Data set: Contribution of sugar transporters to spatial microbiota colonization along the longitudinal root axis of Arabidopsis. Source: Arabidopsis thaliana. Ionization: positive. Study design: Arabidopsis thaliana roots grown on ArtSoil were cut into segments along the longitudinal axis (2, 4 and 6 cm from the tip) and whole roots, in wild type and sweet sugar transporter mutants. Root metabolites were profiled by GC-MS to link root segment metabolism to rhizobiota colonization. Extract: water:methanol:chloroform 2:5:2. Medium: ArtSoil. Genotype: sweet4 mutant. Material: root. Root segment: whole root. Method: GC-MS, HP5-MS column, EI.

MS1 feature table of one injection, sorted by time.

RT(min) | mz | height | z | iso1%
14.68 | 236.1 | 2.1e3 | - | -
14.68 | 435.1 | 1.6e3 | - | -
14.69 | 178.0 | 3.8e3 | - | -
14.69 | 81.0 | 2.1e3 | - | -
14.69 | 361.1 | 1.9e3 | - | -
14.70 | 377.2 | 7.5e3 | 1 | 37
14.70 | 271.1 | 3.2e3 | - | -
14.70 | 317.1 | 3.2e3 | - | -
14.70 | 369.1 | 1.7e3 | - | -
14.70 | 183.0 | 1.4e3 | - | -
14.70 | 368.1 | 1.4e3 | - | -
14.70 | 255.0 | 1.4e3 | - | -
14.70 | 397.1 | 1.3e3 | - | -
14.70 | 146.1 | 9.8e3 | - | -
14.70 | 169.1 | 6.6e3 | - | -
14.70 | 290.1 | 4.7e3 | - | -
14.70 | 273.0 | 1.9e3 | - | -
14.70 | 109.0 | 1.6e3 | - | -
14.70 | 287.1 | 3.5e3 | - | -
14.70 | 289.0 | 1.8e3 | - | -
14.72 | 188.1 | 6.3e3 | - | -
14.73 | 241.1 | 2.7e3 | - | -
14.74 | 432.2 | 3.5e3 | - | -
14.74 | 170.0 | 3.9e3 | - | -
14.74 | 70.0 | 3.7e3 | - | -
14.74 | 71.1 | 3.2e3 | - | -
14.74 | 389.1 | 2.9e3 | - | -
14.74 | 68.0 | 2.0e3 | - | -
14.74 | 258.1 | 1.7e3 | - | -
14.74 | 272.0 | 1.7e3 | - | -
14.75 | 247.1 | 8.1e3 | - | -
14.75 | 256.1 | 7.2e3 | - | -
14.75 | 265.1 | 6.7e3 | 1 | 25
14.75 | 113.0 | 6.1e3 | - | -
14.75 | 358.2 | 6.0e3 | - | -
14.75 | 331.1 | 6.0e3 | - | -
14.75 | 242.1 | 5.7e3 | - | -
14.75 | 259.1 | 5.6e3 | - | -
14.75 | 87.0 | 5.0e3 | - | -
14.75 | 88.0 | 4.9e3 | - | -
14.75 | 86.0 | 4.7e3 | - | -
14.75 | 67.0 | 4.7e3 | - | -
14.75 | 187.1 | 4.3e3 | - | -
14.75 | 168.1 | 3.7e3 | - | -
14.75 | 97.0 | 3.6e3 | - | -
14.75 | 155.0 | 3.4e3 | - | -
14.75 | 198.0 | 2.8e3 | - | -
14.75 | 433.2 | 2.6e3 | - | -
14.75 | 185.0 | 2.3e3 | - | -
14.75 | 328.1 | 2.2e3 | - | -
14.75 | 314.1 | 1.4e3 | - | -
14.75 | 139.0 | 1.3e3 | - | -
14.75 | 243.1 | 1.2e4 | - | -
14.75 | 142.0 | 1.1e4 | - | -
14.75 | 344.1 | 1.1e4 | - | -
14.75 | 332.1 | 1.0e4 | - | -
14.75 | 115.0 | 1.0e4 | - | -
14.75 | 276.1 | 1.0e4 | - | -
14.75 | 215.1 | 1.0e4 | - | -
14.75 | 116.0 | 1.0e4 | - | -
14.75 | 302.1 | 9.8e3 | - | -
14.75 | 366.2 | 9.7e3 | 1 | 30
14.75 | 128.1 | 9.6e3 | - | -
14.75 | 466.3 | 9.4e3 | 1 | 42
14.75 | 132.0 | 8.9e3 | - | -
14.75 | 245.1 | 8.6e3 | - | -
14.75 | 279.1 | 7.9e3 | 1 | 31
14.75 | 333.1 | 7.4e3 | - | -
14.75 | 268.1 | 7.4e3 | - | -
14.75 | 270.1 | 6.6e3 | - | -
14.75 | 345.1 | 6.3e3 | - | -
14.75 | 228.1 | 6.1e3 | - | -
14.75 | 82.0 | 5.7e3 | - | -
14.75 | 260.1 | 5.6e3 | - | -
14.75 | 99.0 | 4.8e3 | - | -
14.75 | 214.1 | 4.7e3 | - | -
14.75 | 144.0 | 4.6e3 | - | -
14.75 | 84.0 | 4.4e3 | - | -
14.75 | 209.0 | 4.2e3 | - | -
14.75 | 240.1 | 4.2e3 | - | -
14.75 | 200.0 | 4.2e3 | - | -
14.75 | 330.1 | 4.0e3 | - | -
14.75 | 334.1 | 3.9e3 | - | -
14.75 | 141.0 | 3.8e3 | - | -
14.75 | 336.1 | 3.8e3 | 1 | 34
14.75 | 85.0 | 3.7e3 | - | -
14.75 | 61.0 | 3.7e3 | - | -
14.75 | 303.1 | 3.5e3 | - | -
14.75 | 261.1 | 3.4e3 | - | -
14.75 | 248.1 | 3.4e3 | - | -
14.75 | 422.2 | 3.3e3 | 1 | 36
14.75 | 257.1 | 3.3e3 | - | -
14.75 | 176.0 | 3.2e3 | - | -
14.75 | 152.0 | 3.0e3 | - | -
14.75 | 271.1 | 3.0e3 | - | -
14.75 | 359.1 | 2.7e3 | - | -
14.75 | 112.0 | 2.6e3 | - | -
14.75 | 554.3 | 2.6e3 | 1 | 57
14.75 | 111.0 | 2.4e3 | - | -
14.75 | 393.1 | 2.4e3 | 1 | 37
14.75 | 360.1 | 2.1e3 | - | -
14.75 | 335.1 | 2.0e3 | - | -
14.75 | 480.3 | 1.8e3 | 1 | 46
14.75 | 347.1 | 1.8e3 | - | -
14.75 | 288.1 | 1.8e3 | - | -
14.75 | 180.0 | 1.8e3 | - | -
14.75 | 315.1 | 1.7e3 | - | -
14.75 | 523.3 | 1.7e3 | - | -
14.75 | 237.0 | 1.7e3 | - | -
14.75 | 249.0 | 1.6e3 | - | -
14.75 | 153.0 | 1.4e3 | - | -
14.75 | 407.1 | 1.3e3 | - | -
14.75 | 450.2 | 1.3e3 | - | -
14.75 | 464.3 | 8.6e3 | 1 | 42
14.75 | 304.1 | 5.6e3 | - | -
14.75 | 390.2 | 5.0e3 | 1 | 41
14.75 | 448.2 | 4.3e3 | 1 | 42
14.75 | 151.0 | 4.3e3 | - | -
14.75 | 316.1 | 3.3e3 | - | -
14.75 | 346.1 | 2.9e3 | - | -
14.75 | 196.0 | 2.8e3 | - | -
14.75 | 286.1 | 2.8e3 | - | -
14.75 | 342.1 | 2.6e3 | - | -
14.75 | 98.0 | 2.3e3 | - | -
14.75 | 254.0 | 2.1e3 | - | -
14.75 | 420.2 | 1.9e3 | - | -
14.75 | 350.1 | 1.8e3 | - | -
14.75 | 182.0 | 1.7e3 | - | -
14.75 | 379.1 | 1.6e3 | - | -
14.75 | 405.1 | 1.5e3 | - | -
14.75 | 363.1 | 1.3e3 | - | -
14.76 | 252.9 | 1.4e3 | - | -
14.79 | 227.0 | 1.3e3 | - | -
14.80 | 435.2 | 1.3e3 | - | -
14.80 | 318.2 | 7.4e3 | - | -
14.80 | 140.0 | 2.9e3 | - | -
14.80 | 434.3 | 2.3e3 | - | -
14.80 | 329.1 | 1.9e3 | - | -
14.80 | 313.2 | 1.3e3 | - | -
14.81 | 188.1 | 5.6e3 | - | -
14.81 | 428.2 | 1.8e3 | 1 | 40
14.81 | 403.1 | 1.5e3 | - | -
14.81 | 518.2 | 3.0e3 | 1 | 52
14.81 | 303.1 | 4.4e3 | - | -
14.81 | 273.0 | 2.3e3 | - | -
14.81 | 255.0 | 1.3e3 | - | -
14.81 | 406.1 | 1.3e3 | - | -
14.82 | 154.1 | 1.0e4 | - | -
14.82 | 254.1 | 3.3e3 | - | -
14.86 | 316.1 | 2.0e3 | - | -
14.86 | 242.0 | 3.0e3 | - | -
14.86 | 389.1 | 2.2e3 | - | -
14.86 | 298.0 | 1.2e3 | - | -
14.88 | 299.2 | 6.4e3 | - | -
14.88 | 145.0 | 2.7e3 | - | -
14.89 | 66.9 | 2.0e3 | - | -
14.90 | 293.1 | 3.9e3 | - | -
14.90 | 210.1 | 2.5e3 | - | -
14.90 | 232.1 | 2.3e3 | - | -
14.90 | 275.0 | 1.6e3 | - | -
14.90 | 228.1 | 1.4e3 | - | -
14.90 | 324.1 | 2.6e3 | 1 | 27
14.90 | 294.1 | 1.7e3 | - | -
14.90 | 333.1 | 1.4e3 | - | -
14.90 | 265.0 | 1.3e3 | - | -
14.90 | 231.1 | 5.6e3 | - | -
14.90 | 190.0 | 5.4e3 | - | -
14.90 | 278.1 | 3.5e3 | - | -
14.90 | 192.0 | 2.8e3 | - | -
14.90 | 243.0 | 2.7e3 | - | -
14.90 | 244.1 | 2.5e3 | - | -
14.90 | 247.1 | 2.4e3 | - | -
14.90 | 188.0 | 2.1e3 | - | -
14.90 | 332.1 | 1.9e3 | - | -
14.90 | 273.1 | 1.9e3 | - | -
14.90 | 215.1 | 1.9e3 | - | -
14.90 | 344.1 | 1.6e3 | - | -
14.90 | 88.0 | 1.6e3 | - | -
14.90 | 113.9 | 1.5e3 | - | -
14.90 | 144.0 | 1.4e3 | - | -
14.90 | 270.0 | 1.3e3 | - | -
14.90 | 260.0 | 1.3e3 | - | -
14.90 | 141.0 | 1.3e3 | - | -
14.91 | 233.1 | 1.2e4 | - | -
14.91 | 307.1 | 1.1e4 | 1 | 35
14.91 | 191.1 | 1.1e4 | - | -
14.91 | 201.1 | 1.0e4 | - | -
14.91 | 291.1 | 9.5e3 | - | -
14.91 | 277.1 | 9.5e3 | - | -
14.91 | 305.1 | 8.9e3 | - | -
14.91 | 230.1 | 7.5e3 | - | -
14.91 | 100.0 | 7.4e3 | - | -
14.91 | 235.1 | 7.2e3 | 1 | 24
14.91 | 221.1 | 5.8e3 | 1 | 26
14.91 | 101.0 | 5.6e3 | - | -
14.91 | 163.0 | 5.1e3 | 1 | 21
14.91 | 214.0 | 4.7e3 | - | -
14.91 | 177.0 | 4.7e3 | - | -
14.91 | 143.0 | 4.5e3 | - | -
14.91 | 203.0 | 4.4e3 | - | -
